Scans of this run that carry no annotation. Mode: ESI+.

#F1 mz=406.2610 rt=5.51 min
**major (> 25 %)** 201.147 227.125 245.136 371.241
**minor (≤ 25 %)** 106.069 116.069 125.093 127.112 155.150 171.099 185.138 189.114 190.171 192.134 193.133 202.149 209.151 221.156 228.126 246.140 248.089 251.045 257.193 289.220 365.124 365.151 370.294 372.244 373.211 373.253 388.991

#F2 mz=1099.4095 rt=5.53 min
**major (> 25 %)** 91.051 116.061 119.080 129.070 169.105 171.104 193.108 197.126 199.076 221.102 243.135 244.128 257.128 263.084 301.159 307.166 337.177 393.257 417.237 477.256 540.203 559.281 652.411 679.305 739.325 799.348 861.375 920.401 980.407 1018.456 1091.014 1094.483 1095.500 1096.496 1096.522 1097.477

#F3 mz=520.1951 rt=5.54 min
**major (> 25 %)** 149.059 184.071 293.101
**minor (≤ 25 %)** 95.081 101.024 105.033 124.999 144.111 150.061 163.073 184.133 185.076 185.130 186.075 193.083 210.161 233.081 241.106 245.134 247.081 266.260 294.102 317.230 337.093 337.127 338.127 346.121 355.198 358.164 373.115 379.223 399.325 404.166 481.221 497.256 502.330

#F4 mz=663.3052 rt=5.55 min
**major (> 25 %)** 337.106 349.198 365.132
**minor (≤ 25 %)** 97.099 125.095 129.067 187.107 190.138 193.121 203.114 205.153 225.135 229.156 244.135 250.107 268.161 270.242 275.210 289.142 302.083 338.113 385.888 388.059 415.219 417.249 453.260 454.322 467.224 529.309 598.365 607.082 611.445 619.221 620.217 626.407 661.401

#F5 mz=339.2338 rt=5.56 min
**major (> 25 %)** 337.104
**minor (≤ 25 %)** 163.072 299.167 337.228

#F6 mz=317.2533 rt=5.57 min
**major (> 25 %)** 105.033 149.058 177.090
**minor (≤ 25 %)** 97.102 106.036 109.101 111.114 133.103 149.127 150.063 151.149 155.100 163.074 163.144 175.149 181.156 183.138 187.137 189.163 199.164 199.186 200.172 203.066 214.064 219.213 227.058 245.226 246.224 253.250 254.268 263.231 264.230 279.189 281.247 299.256 300.261

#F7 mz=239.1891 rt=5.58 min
**major (> 25 %)** 105.031 163.073
**minor (≤ 25 %)** 95.082 99.115 105.068 106.035 107.089 109.103 113.967 117.095 119.083 121.066 123.045 123.120 125.089 127.109 133.099 137.131 141.163 147.116 149.092 154.114 161.130 164.079 181.164 187.118 191.113 193.157 193.192 195.199 203.177 211.203 218.118 221.183 237.146 237.212

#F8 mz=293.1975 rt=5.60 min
**major (> 25 %)** 105.035 121.067 127.107 136.087 151.111 163.108 177.127 223.137 233.080 237.140 272.978 275.199 277.210 291.187
**minor (≤ 25 %)** 95.082 109.099 117.072 119.088 133.098 149.135 153.089 162.133 175.104 180.111 187.109 193.014 195.096 227.102 236.112 247.060 249.212 255.223 258.188 263.206 266.211 274.146

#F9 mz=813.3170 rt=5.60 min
**major (> 25 %)** 109.026 119.086 138.065 143.103 167.087 181.092 198.090 199.034 206.125 207.111 210.138 211.001 233.113 252.190 289.680 293.206 298.167 311.204 314.929 315.392 363.216 432.247 463.104 473.079 482.238 499.202 499.285 501.299 524.329 525.331 547.310 551.000 586.375 617.364 633.265 810.592

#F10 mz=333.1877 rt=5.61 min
**major (> 25 %)** 149.058
**minor (≤ 25 %)** 105.032 150.063

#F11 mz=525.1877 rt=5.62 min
**major (> 25 %)** 93.070 95.048 97.065 105.030 117.091 123.076 132.081 133.084 155.108 157.083 163.071 166.004 169.121 172.052 199.168 229.166 239.137 244.984 255.065 305.093 307.111 329.247 335.192 338.251 346.029 365.133 369.216 388.184 403.168 439.271 470.803 471.256 473.363 493.281 509.333 523.303

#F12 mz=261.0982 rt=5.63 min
**major (> 25 %)** 113.058 119.085 133.102 140.916 145.081 149.093 149.130 158.103 161.140 163.112 164.147 167.143 169.048 188.991 207.137 209.056 216.105 217.147 225.140 259.280

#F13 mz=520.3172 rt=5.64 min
**major (> 25 %)** 104.106 105.031 117.089 163.073 184.072 221.113 502.326
**minor (≤ 25 %)** 91.055 100.073 109.067 124.999 129.067 149.020 156.107 163.013 164.073 175.054 185.080 201.162 205.187 207.059 239.116 242.101 265.103 270.102 291.191 323.153 324.155 337.089 369.136 371.243 401.298 427.174 477.069 481.823 518.259

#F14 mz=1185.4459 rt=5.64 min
**major (> 25 %)** 107.049 133.095 149.062 157.101 195.117 223.128 229.102 253.154 261.188 273.126 273.162 284.157 293.216 359.109 365.210 376.174 399.225 461.260 520.334 563.305 624.309 641.267 645.300 825.368 826.362 885.388 886.398 945.404 1005.433 1006.431 1065.458 1065.982 1067.451 1125.461 1126.469 1180.548

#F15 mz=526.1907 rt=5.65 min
**major (> 25 %)** 95.087 109.102 111.042 119.085 121.099 133.098 146.113 194.167 211.133 216.132 224.158 235.133 247.173 249.180 259.139 277.178 295.153 312.275 323.223 325.284 338.269 365.124 365.238 373.230 375.199 377.185 419.261 474.290 489.353 493.347 495.248 506.362 507.313 523.141 523.346 524.196

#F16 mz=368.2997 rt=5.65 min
**major (> 25 %)** 307.259 366.137
**minor (≤ 25 %)** 88.069 95.085 105.070 106.084 107.090 109.067 109.100 123.117 133.100 136.121 182.010 187.140 190.157 191.941 219.123 221.141 255.042 267.162 275.173 277.136 277.212 277.917 277.941 294.208 308.261 316.222 326.109 326.680 338.181 347.116 349.967 351.255 360.200 365.136

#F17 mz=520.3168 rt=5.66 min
**major (> 25 %)** 105.031 163.072 184.070 502.315
**minor (≤ 25 %)** 104.107 105.070 117.088 124.999 125.097 135.117 149.018 169.084 170.117 171.100 191.013 192.117 194.128 207.091 222.114 239.123 239.162 263.119 265.108 266.109 279.182 291.194 299.173 335.195 337.269 343.158 369.127 405.202 427.179 489.068 505.340 517.336

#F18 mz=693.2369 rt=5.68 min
**major (> 25 %)** 351.117 352.121 365.133
**minor (≤ 25 %)** 104.106 105.066 108.087 117.070 119.079 139.109 143.105 150.107 162.067 164.071 165.119 172.123 222.150 233.113 255.137 261.072 309.285 312.243 324.219 353.134 366.138 382.124 395.140 417.228 421.262 448.132 457.354 468.161 469.461 495.296 503.324 609.269 690.391

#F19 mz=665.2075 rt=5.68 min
**major (> 25 %)** 337.102 351.117 352.119 365.134
**minor (≤ 25 %)** 99.041 105.029 107.083 120.094 125.055 127.109 131.085 160.117 163.074 179.091 199.068 224.048 228.104 237.085 245.070 323.146 324.291 325.269 338.102 340.246 351.069 353.119 393.245 434.268 450.133 454.111 485.767 506.285 524.182 649.320 650.473 663.406

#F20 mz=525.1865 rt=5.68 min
**major (> 25 %)** 91.053 107.048 121.096 122.100 127.105 155.103 157.081 165.089 193.083 205.162 211.070 214.125 222.134 238.142 240.128 242.082 257.132 277.182 277.212 299.180 305.093 306.933 312.668 313.104 361.702 365.132 381.705 433.303 436.221 455.366 466.966 474.359 487.346 505.319 523.277 523.409

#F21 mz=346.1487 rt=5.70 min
**major (> 25 %)** 119.049 149.059 163.073
**minor (≤ 25 %)** 91.054 105.033 106.040 117.072 120.048 141.124 150.064 159.077 163.150 164.076 178.998 185.109 211.136 212.102 217.071 219.208 239.137 240.147 245.223 249.136 251.209 293.216 303.027

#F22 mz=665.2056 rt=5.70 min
**major (> 25 %)** 337.105 338.105 351.118 352.120
**minor (≤ 25 %)** 105.034 149.062 171.117 200.121 220.057 226.163 241.032 260.173 263.106 269.155 287.141 310.104 317.188 330.193 333.166 343.194 353.120 365.132 369.204 371.216 397.158 415.225 497.609 512.347 562.357 575.330 595.436 609.389 645.039 662.117 663.339 663.397

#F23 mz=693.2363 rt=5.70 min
**major (> 25 %)** 351.119 365.134
**minor (≤ 25 %)** 105.064 121.096 132.056 187.105 188.145 192.120 256.228 278.074 315.173 351.165 352.121 353.120 358.119 362.023 365.219 366.137 377.239 393.222 421.050 423.272 450.307 501.319 630.144 657.408 676.420 679.451

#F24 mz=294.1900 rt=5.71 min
**major (> 25 %)** 94.041 95.079 112.035 121.098 125.089 141.095 149.130 151.110 173.131 191.143 195.141 197.117 198.124 201.107 219.172 219.209 224.143 231.171 233.073 235.090 237.220 239.131 247.207 255.227 275.209 276.204 277.222 285.052 292.195
**minor (≤ 25 %)** 205.152

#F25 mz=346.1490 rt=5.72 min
**major (> 25 %)** 149.059 163.074
**minor (≤ 25 %)** 91.053 105.033 106.034 109.100 119.047 135.082 139.105 150.059 164.077 175.143 183.039 191.151 235.203 237.106 245.077 265.006 275.197 279.175 282.153 291.215 298.088 299.211 303.190 311.223 313.192 327.073 328.177 329.125 337.162 343.345

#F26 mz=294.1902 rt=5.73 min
**major (> 25 %)** 112.032 119.016 121.096 154.974 169.009 177.124 177.167 179.105 179.141 219.177 221.114 231.206 233.191 234.079 235.212 237.103 240.141 247.210 250.192 257.184 275.163 275.216 276.203 277.209 279.232 280.159

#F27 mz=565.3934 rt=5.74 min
**major (> 25 %)** 294.202 563.351
**minor (≤ 25 %)** 99.042 134.104 135.082 141.114 157.085 158.096 170.092 227.127 243.061 261.109 261.236 267.157 271.211 295.207 299.259 304.191 309.201 311.202 313.213 331.187 337.101 338.101 355.182 365.136 384.234 386.161 400.322 415.208 426.727 427.262 431.687 450.674 533.364 537.356

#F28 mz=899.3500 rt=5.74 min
**major (> 25 %)** 107.050 107.087 115.056 117.068 119.081 121.066 131.083 141.069 145.093 167.088 169.101 175.127 194.112 227.177 249.149 277.194 279.149 298.273 316.187 337.215 349.176 363.246 387.248 397.231 399.350 409.230 413.221 420.237 474.771 480.230 540.263 559.318 595.308 599.282 645.842 895.432

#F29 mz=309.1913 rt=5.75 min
**major (> 25 %)** 193.121
**minor (≤ 25 %)** 121.070 123.043 137.094 141.102 151.117 159.117 194.124 195.126 214.079 235.102 275.193 291.196 292.227 293.213 294.198

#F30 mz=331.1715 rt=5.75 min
**major (> 25 %)** 105.032 149.058
**minor (≤ 25 %)** 106.034 150.060 313.199

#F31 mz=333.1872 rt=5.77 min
**major (> 25 %)** 105.032 149.058
**minor (≤ 25 %)** 125.057 145.997 148.955 150.061 151.059 163.071 251.243 293.220 294.211 297.230 331.187 331.336

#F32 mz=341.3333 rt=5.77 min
**major (> 25 %)** 105.032 163.074
**minor (≤ 25 %)** 106.037 111.078 116.078 135.121 145.099 151.120 164.077 171.141 184.106 207.134 215.162 217.071 239.230 249.083 254.928 261.214 275.170 296.292 298.129 300.847 305.170 305.217 306.254 325.260 327.072 339.071 339.105

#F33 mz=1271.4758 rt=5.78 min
**major (> 25 %)** 118.073 129.070 186.100 231.120 240.153 261.197 273.133 303.169 342.201 411.199 418.277 447.236 469.294 473.217 543.304 547.308 792.345 852.411 911.412 912.390 971.418 972.090 972.432 987.417 1032.441 1047.466 1091.470 1092.474 1151.520 1153.474 1207.353 1211.518 1212.523 1266.578 1267.586 1268.567

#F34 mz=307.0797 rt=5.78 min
**major (> 25 %)** 163.073 291.192
**minor (≤ 25 %)** 97.096 105.031 107.084 109.063 135.079 151.116 153.088 153.131 165.089 171.096 179.106 205.159 233.113 245.189 263.199 273.177 292.198

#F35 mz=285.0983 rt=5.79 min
**major (> 25 %)** 105.032 163.075
**minor (≤ 25 %)** 102.883 106.036 121.101 141.128 147.112 151.107 157.047 163.831 164.078 167.151 239.106 247.235

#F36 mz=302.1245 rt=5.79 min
**major (> 25 %)** 105.033 163.074
**minor (≤ 25 %)** 106.035 164.076

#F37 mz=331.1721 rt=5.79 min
**major (> 25 %)** 105.032 149.058
**minor (≤ 25 %)** 150.061 303.241

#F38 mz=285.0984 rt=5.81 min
**major (> 25 %)** 105.034 163.074
**minor (≤ 25 %)** 95.083 97.100 98.984 123.116 124.079 127.107 132.047 145.119 149.130 150.139 151.152 152.008 157.120 163.109 164.074 191.173 197.042 205.193 209.073 209.159 235.212 245.142 245.182 246.208 253.204 267.203 268.167 269.210 271.227

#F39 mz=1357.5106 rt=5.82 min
**major (> 25 %)** 115.054 119.083 121.061 191.085 228.140 263.138 284.180 295.122 295.170 365.143 383.015 393.233 407.229 436.238 436.272 450.226 477.270 487.350 495.278 498.292 646.736 796.385 837.557 937.442 997.446 1117.478 1177.489 1178.511 1237.539 1238.536 1239.529 1297.546 1298.565 1354.612 1355.540 1355.619

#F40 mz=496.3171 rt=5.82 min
**major (> 25 %)** 104.104 124.998 184.072 261.111 296.175 337.102
**minor (≤ 25 %)** 125.097 139.151 167.004 183.120 187.110 199.090 209.136 217.120 218.044 223.135 250.038 264.165 277.219 278.179 281.178 283.145 318.212 321.212 325.230 348.195 362.140 373.195 399.177 412.135 425.303 441.252 458.311 478.318 481.304 488.374

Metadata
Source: Homo sapiens
Acquired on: maXis
Material: skin swab
Dataset: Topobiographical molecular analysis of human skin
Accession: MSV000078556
